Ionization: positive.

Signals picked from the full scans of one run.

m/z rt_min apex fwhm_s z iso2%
309.624 6.17 3.1e4 3 2 -
515.315 6.17 2.9e4 2 2 -
534.294 6.17 2.4e4 2 1 11
603.297 6.17 2.1e4 2 - -
276.654 6.17 2.1e4 4 2 -
240.099 6.17 2.1e4 3 - -
518.550 6.17 1.9e4 2 - -
336.220 6.17 1.5e4 3 - -
459.246 6.17 1.4e4 3 - -
496.856 6.17 1.3e4 2 - -
301.633 6.17 1.2e4 3 2 -
564.313 6.17 9.6e3 3 1 23
295.193 6.17 6.5e3 3 - -
318.623 6.17 6.0e3 3 - -
586.305 6.17 5.4e3 2 1 -
318.119 6.17 5.0e3 4 - -
502.345 6.17 4.9e3 2 1 -
507.324 6.17 4.8e3 2 2 -
356.528 6.17 4.7e3 2 3 -
268.656 6.18 1.6e4 2 - -
81.520 6.21 2.4e4 116 - -
259.631 6.21 5.4e3 2 - -
184.984 6.22 4.5e3 50 - -
231.907 6.22 5.0e3 9 - -
501.352 6.23 6.3e3 4 - -
332.331 6.23 4.8e3 3 1 -
184.002 6.23 1.1e4 4 - -
303.231 6.24 1.0e4 3 1 -
124.086 6.24 3.3e4 72 - -
504.308 6.24 2.7e4 3 1 -
255.945 6.24 1.1e4 8 - -
796.541 6.25 1.4e4 3 1 10
99.512 6.25 5.9e3 51 - -
225.911 6.25 4.8e3 100 - -
125.083 6.25 4.6e3 19 - -
217.104 6.25 4.5e3 7 - -
642.363 6.26 5.1e3 7 1 -
292.653 6.26 2.5e4 3 2 -
757.467 6.26 1.4e4 3 1 -
600.348 6.26 4.7e3 3 1 -
291.253 6.27 4.1e4 3 1 -
568.336 6.27 3.8e4 2 1 -
255.628 6.27 3.1e4 3 2 -
336.309 6.27 2.6e4 2 1 -
538.245 6.27 1.7e4 2 1 -
151.096 6.27 1.1e4 2 - -
555.235 6.27 9.2e3 2 - -
329.208 6.27 8.1e3 2 - -
265.596 6.27 7.7e3 2 2 -
316.229 6.27 6.6e3 3 - -
560.224 6.27 6.3e3 2 - -
390.337 6.27 5.9e3 3 - -
274.602 6.27 5.0e3 2 - -
165.103 6.27 4.7e3 2 - -
622.199 6.27 4.6e3 2 - -
490.222 6.28 2.0e4 3 1 -
288.600 6.28 9.6e3 1 - -
510.212 6.28 7.8e3 3 1 41
365.133 6.28 7.7e3 3 1 -
380.336 6.28 7.4e3 3 1 -
492.741 6.28 7.4e3 2 - -
375.204 6.28 7.2e3 4 - -
484.254 6.28 6.3e3 2 - -
467.206 6.28 6.0e3 3 - -
246.784 6.28 5.7e3 1 - -
454.679 6.28 3.9e4 2 1 -
713.443 6.28 3.7e4 3 1 7
247.125 6.28 3.4e4 3 - -
603.297 6.28 2.3e4 2 1 14
945.523 6.28 2.2e4 2 1 -
454.788 6.28 1.9e4 2 - -
433.230 6.28 1.5e4 3 1 -
472.212 6.28 1.2e4 3 - -
465.276 6.28 7.2e3 2 2 -
431.187 6.28 5.8e3 4 - -
393.242 6.28 5.2e3 2 - -
691.463 6.28 5.2e3 3 - -
436.495 6.28 4.9e3 2 - -
259.147 6.29 1.2e4 3 - -
505.275 6.29 9.8e3 2 2 -
450.357 6.29 9.6e3 3 1 -
739.906 6.29 8.6e3 2 2 -
907.575 6.29 6.0e3 2 1 -
513.264 6.29 2.7e4 2 2 -
486.299 6.29 2.4e4 3 2 -
472.768 6.29 1.1e4 3 - -
463.763 6.29 7.2e3 3 2 -
474.749 6.29 6.3e3 3 1 -
342.513 6.29 4.6e3 2 3 -
494.518 6.29 4.6e3 2 - -
752.939 6.30 1.1e4 2 1 -
993.121 6.30 1.0e4 2 1 -
971.594 6.30 9.4e3 3 1 28
647.437 6.30 8.3e3 5 - -
792.422 6.30 6.9e3 2 2 -
685.392 6.30 6.2e3 3 1 -
760.930 6.30 5.1e3 2 1 -
535.296 6.31 3.3e4 4 1 -
366.336 6.31 3.0e4 3 1 -
302.134 6.31 6.9e3 2 - -
310.624 6.31 4.8e3 2 - -
990.118 6.31 4.5e3 1 - -
991.989 6.31 3.4e4 2 1 -
500.679 6.31 2.6e4 2 - -
502.105 6.31 2.4e4 2 - -
269.160 6.31 1.9e4 2 - -
258.643 6.31 1.8e4 3 - -
482.736 6.31 1.4e4 3 2 -
342.336 6.31 1.3e4 3 1 -
521.637 6.31 1.1e4 3 3 -
997.671 6.31 8.4e3 4 1 -
543.274 6.31 8.3e3 3 2 -
595.261 6.31 7.6e3 3 1 -
730.402 6.31 7.1e3 2 2 -
291.616 6.31 6.8e3 4 - -
148.532 6.31 6.5e3 4 - -
140.543 6.31 6.2e3 4 - -
260.658 6.31 5.9e3 4 - -
275.634 6.31 5.9e3 3 - -
136.931 6.31 5.8e3 5 - -
564.772 6.31 5.6e3 3 - -
298.146 6.31 5.5e3 3 - -
296.056 6.31 5.5e3 4 - -
290.176 6.31 5.2e3 4 - -
774.458 6.31 4.6e3 3 - -
754.991 6.32 4.3e4 2 2 -
524.302 6.32 4.2e4 3 2 -
267.943 6.32 3.6e4 3 - -
564.315 6.32 2.6e4 4 1 -
500.849 6.32 2.5e4 3 - -
269.647 6.32 2.4e4 4 - -
289.177 6.32 2.3e4 4 2 -
177.957 6.32 1.9e4 4 - -
525.301 6.32 1.9e4 3 2 -
557.796 6.32 1.7e4 3 2 -
517.313 6.32 1.7e4 3 2 -
499.476 6.32 1.7e4 2 - -
351.201 6.32 1.5e4 3 3 -
374.189 6.32 1.4e4 4 2 -
499.580 6.32 1.4e4 2 - -
534.790 6.32 1.3e4 3 1 -
277.665 6.32 1.3e4 4 2 -
297.146 6.32 1.2e4 4 2 -
522.798 6.32 1.1e4 3 1 -
771.963 6.32 1.1e4 2 2 -
485.777 6.32 9.5e3 3 - -
763.263 6.32 9.4e3 2 2 -
268.318 6.32 9.3e3 3 - -
516.048 6.32 8.4e3 2 - -
926.515 6.32 7.4e3 3 1 -
641.366 6.32 7.3e3 3 - -
796.972 6.32 7.3e3 3 - -
336.221 6.32 7.0e3 3 - -
159.947 6.32 7.0e3 4 - -
500.985 6.32 6.2e3 2 - -
268.824 6.32 5.8e3 3 - -
314.028 6.32 5.4e3 4 - -
516.646 6.32 5.3e3 2 3 -
765.978 6.32 3.7e4 3 2 -
444.367 6.32 3.5e4 3 1 -
518.732 6.32 2.5e4 4 - -
797.474 6.32 1.6e4 3 2 -
565.782 6.32 1.4e4 4 - -
557.288 6.32 9.3e3 3 - -
566.291 6.32 7.7e3 3 - -
487.118 6.32 6.0e3 3 - -
270.144 6.32 5.9e3 3 - -
326.110 6.32 4.7e3 4 2 -
502.288 6.33 2.5e4 3 - -
475.216 6.33 1.9e4 4 - -
805.463 6.33 1.2e4 3 2 -
603.411 6.33 1.0e4 4 - -
597.282 6.33 4.3e4 5 1 6
301.634 6.33 2.0e4 5 1 -
318.620 6.33 1.1e4 3 - -
775.985 6.33 1.0e4 3 2 -
318.117 6.33 9.9e3 5 - -
788.983 6.33 8.3e3 3 2 -
665.252 6.33 5.1e3 3 1 -
528.320 6.34 3.7e4 3 2 -
602.275 6.34 9.9e3 5 - -
665.260 6.34 5.9e3 6 - -
519.558 6.34 4.7e3 4 - -
603.295 6.34 2.4e4 2 - -
559.383 6.34 1.6e4 3 - -
240.099 6.34 9.0e3 5 - -
586.305 6.34 8.4e3 5 - -
576.655 6.34 8.0e3 2 - -
299.170 6.34 5.6e3 5 2 -
529.318 6.34 5.4e3 3 2 -
618.247 6.34 5.0e3 5 - -
619.263 6.34 4.8e3 5 1 -
522.589 6.35 2.0e4 2 - -
272.666 6.35 8.2e3 3 - -
570.352 6.35 7.5e3 3 1 -
504.345 6.35 5.0e3 3 - -
365.135 6.35 1.1e4 4 1 -
604.436 6.35 6.5e3 4 - -
555.288 6.35 5.7e3 5 - -
606.308 6.36 1.4e4 3 1 -
560.411 6.36 1.2e4 3 1 -
532.618 6.36 1.2e4 2 - -
553.313 6.36 9.2e3 4 - -
322.630 6.36 6.3e3 3 - -
422.324 6.36 1.9e4 3 1 -
435.307 6.36 5.5e3 4 2 -
255.144 6.36 5.0e3 2 - -
332.331 6.37 3.5e4 3 1 -
471.330 6.37 3.3e4 3 - -
399.251 6.37 2.5e4 3 - -
516.386 6.37 1.8e4 3 1 -
400.703 6.37 1.4e4 2 - -
509.287 6.37 8.3e3 3 - -
488.583 6.37 8.0e3 3 - -
472.360 6.37 2.9e4 3 1 5
437.200 6.37 5.3e3 4 - -
383.278 6.38 3.0e4 3 - -
428.335 6.38 2.4e4 3 1 -
271.154 6.38 1.1e4 4 1 -
167.012 6.38 9.9e3 6 - -
123.039 6.38 9.6e3 8 - -
255.942 6.38 8.4e3 3 - -
405.466 6.38 8.3e3 2 - -
356.279 6.38 7.2e3 4 1 -
465.260 6.38 6.5e3 4 - -
239.966 6.38 6.3e3 5 - -
315.179 6.38 6.2e3 3 - -
128.018 6.38 6.1e3 6 - -
272.933 6.38 5.4e3 3 - -
125.083 6.38 4.5e3 4 - -
214.918 6.39 2.7e4 5 - -
142.976 6.39 2.3e4 6 - -
317.209 6.39 1.7e4 3 1 -
143.996 6.39 1.2e4 6 - -
110.008 6.39 1.2e4 6 1 15
384.306 6.39 1.1e4 4 1 -
112.977 6.39 8.6e3 7 - -
184.002 6.39 8.5e3 2 - -
547.233 6.39 4.9e3 4 - -
232.927 6.39 4.6e3 5 - -
531.269 6.39 4.6e3 3 1 -
97.991 6.39 2.8e4 7 - -
84.959 6.39 2.1e4 6 - -
255.945 6.39 8.9e3 3 - -
337.274 6.39 7.6e3 5 1 -
327.249 6.39 5.2e3 4 - -
303.231 6.40 8.2e3 3 1 -
507.297 6.40 7.1e3 5 1 -
185.114 6.40 5.3e3 6 - -
510.354 6.40 5.2e3 3 - -
279.096 6.42 1.1e4 3 - -
587.161 6.42 4.7e3 3 - -
725.554 6.43 6.7e3 3 1 27
287.609 6.43 5.6e3 4 - -
284.330 6.43 1.3e4 3 - -
301.609 6.43 1.3e4 4 2 -
470.385 6.43 1.0e4 3 - -
316.229 6.43 1.0e4 3 - -
629.315 6.44 2.1e4 3 1 -
581.251 6.44 8.1e3 3 1 -
586.242 6.44 6.9e3 4 - -
564.261 6.44 5.3e3 4 - -
366.173 6.44 5.0e3 4 2 -
527.241 6.44 4.8e3 3 2 -
459.245 6.44 4.1e4 3 - -
251.642 6.44 3.9e4 3 2 -
457.203 6.44 3.1e4 3 1 -
498.229 6.44 2.9e4 3 - -
518.761 6.44 1.8e4 3 - -
536.228 6.44 1.6e4 3 1 45
502.517 6.44 1.4e4 2 - -
278.604 6.44 1.4e4 2 - -
510.268 6.44 1.3e4 2 2 -
268.633 6.44 1.2e4 3 - -
475.430 6.44 7.7e3 2 - -
252.643 6.44 7.6e3 4 - -
954.512 6.44 5.5e3 3 - -
749.916 6.44 4.5e3 2 - -
308.294 6.45 3.3e4 3 1 -
959.607 6.45 2.4e4 2 1 -
491.295 6.45 2.3e4 2 2 -
481.930 6.45 1.8e4 2 - -
757.907 6.45 1.5e4 2 2 -
981.579 6.45 1.2e4 2 1 30
462.518 6.45 1.1e4 2 - -
778.928 6.45 1.1e4 3 2 -
419.253 6.45 8.4e3 4 - -
531.290 6.45 7.5e3 3 2 -
265.250 6.45 5.5e3 2 - -
936.504 6.45 5.0e3 3 1 -
516.235 6.45 5.0e3 4 - -
512.318 6.45 2.0e4 3 2 -
539.278 6.45 1.5e4 3 2 -
422.301 6.46 8.5e3 3 1 -
529.293 6.46 4.7e3 3 - -
761.592 6.46 4.5e3 7 - -
426.566 6.46 2.8e4 3 - -
757.923 6.46 1.3e4 2 - -
470.286 6.46 1.2e4 2 2 -
917.592 6.46 1.0e4 3 - -
489.772 6.46 6.3e3 3 - -
497.250 6.47 2.0e4 3 2 -
289.658 6.47 1.9e4 4 - -
623.298 6.47 1.3e4 6 1 -
917.601 6.47 1.2e4 3 1 -
590.331 6.47 8.7e3 5 1 25
435.219 6.47 8.1e3 4 - -
939.565 6.47 7.5e3 3 1 30
526.887 6.47 6.7e3 2 - -
323.133 6.47 6.1e3 5 - -
715.893 6.47 6.0e3 3 1 -
749.940 6.47 4.5e3 2 - -
912.501 6.47 4.5e3 3 - -
284.292 6.47 2.4e4 3 1 -
625.456 6.47 2.1e4 2 1 -
184.072 6.47 1.7e4 5 - -
524.157 6.47 1.5e4 3 - -
518.777 6.47 1.2e4 2 - -
273.667 6.47 1.1e4 4 2 -
508.288 6.47 1.1e4 3 - -
533.841 6.47 9.4e3 3 2 -
282.652 6.47 9.4e3 4 2 -
802.003 6.47 8.2e3 3 2 -
271.650 6.47 6.5e3 4 - -
240.099 6.47 6.4e3 5 - -
770.960 6.47 6.3e3 3 2 -
373.869 6.47 5.9e3 3 3 -
759.971 6.47 4.9e3 2 - -
372.346 6.47 4.8e3 4 - -
439.794 6.48 3.5e4 3 - -
913.530 6.48 3.4e4 3 1 17
420.287 6.48 3.0e4 3 1 -
284.296 6.48 2.7e4 3 1 -
491.309 6.48 2.7e4 3 2 -
417.236 6.48 2.3e4 3 1 -
717.943 6.48 1.8e4 2 2 -
239.636 6.48 1.6e4 4 - -
364.260 6.48 1.5e4 3 1 -
736.913 6.48 1.2e4 2 2 -
875.585 6.48 1.0e4 2 1 -
510.288 6.48 1.0e4 1 2 -
528.363 6.48 1.0e4 5 - -
435.229 6.48 8.5e3 3 - -
477.778 6.48 8.4e3 3 - -
395.256 6.48 7.3e3 3 - -
870.485 6.48 6.3e3 3 1 -
290.639 6.48 6.1e3 4 2 -
897.553 6.48 6.0e3 3 1 -
550.317 6.48 4.7e3 3 2 -
240.625 6.48 4.5e3 2 - -
251.149 6.48 1.1e4 3 - -
230.638 6.48 1.1e4 3 - -
247.630 6.48 1.1e4 4 2 -
476.748 6.48 9.6e3 3 - -
451.212 6.48 9.1e3 4 - -
482.586 6.48 8.7e3 2 - -
507.284 6.48 7.4e3 4 - -
509.285 6.48 6.8e3 3 - -
449.784 6.48 6.8e3 3 - -
460.500 6.48 6.2e3 3 - -
290.158 6.48 6.2e3 5 - -
552.317 6.48 6.1e3 4 - -
728.935 6.48 5.6e3 3 2 -
694.890 6.48 4.8e3 2 2 -
415.191 6.48 4.7e3 4 - -
345.167 6.48 4.5e3 4 - -
260.658 6.49 3.8e4 3 2 -
456.218 6.49 3.0e4 4 - -
474.228 6.49 2.2e4 4 - -
322.630 6.49 1.8e4 6 - -
506.276 6.49 1.3e4 4 - -
494.218 6.49 1.0e4 2 1 42
314.644 6.49 7.2e3 10 - -
479.806 6.49 5.6e3 2 - -
468.764 6.49 4.7e3 2 - -
644.262 6.49 5.7e3 6 - -
566.316 6.49 4.8e3 4 - -
539.241 6.50 8.8e3 3 - -
625.392 6.50 7.4e3 32 1 -
471.329 6.50 6.5e3 13 - -
530.323 6.50 8.3e3 3 - -
564.293 6.50 5.6e3 2 - -
321.212 6.51 1.9e4 2 - -
332.333 6.51 1.7e4 2 - -
198.939 6.51 1.4e4 1 - -
101.950 6.51 1.1e4 1 - -
151.034 6.51 9.9e3 8 - -
231.909 6.51 8.7e3 1 - -
533.387 6.52 1.2e4 10 1 -
327.290 6.52 8.4e3 4 - -
468.310 6.52 3.0e4 5 1 -
594.352 6.52 2.5e4 3 1 10
548.373 6.52 1.6e4 3 1 -
570.355 6.52 8.1e3 3 1 -
808.582 6.52 5.1e3 4 - -
783.566 6.52 4.5e3 4 - -
503.301 6.53 1.3e4 4 - -
457.202 6.53 7.0e3 3 1 -
363.320 6.53 6.6e3 3 - -
518.257 6.53 3.6e4 4 - -
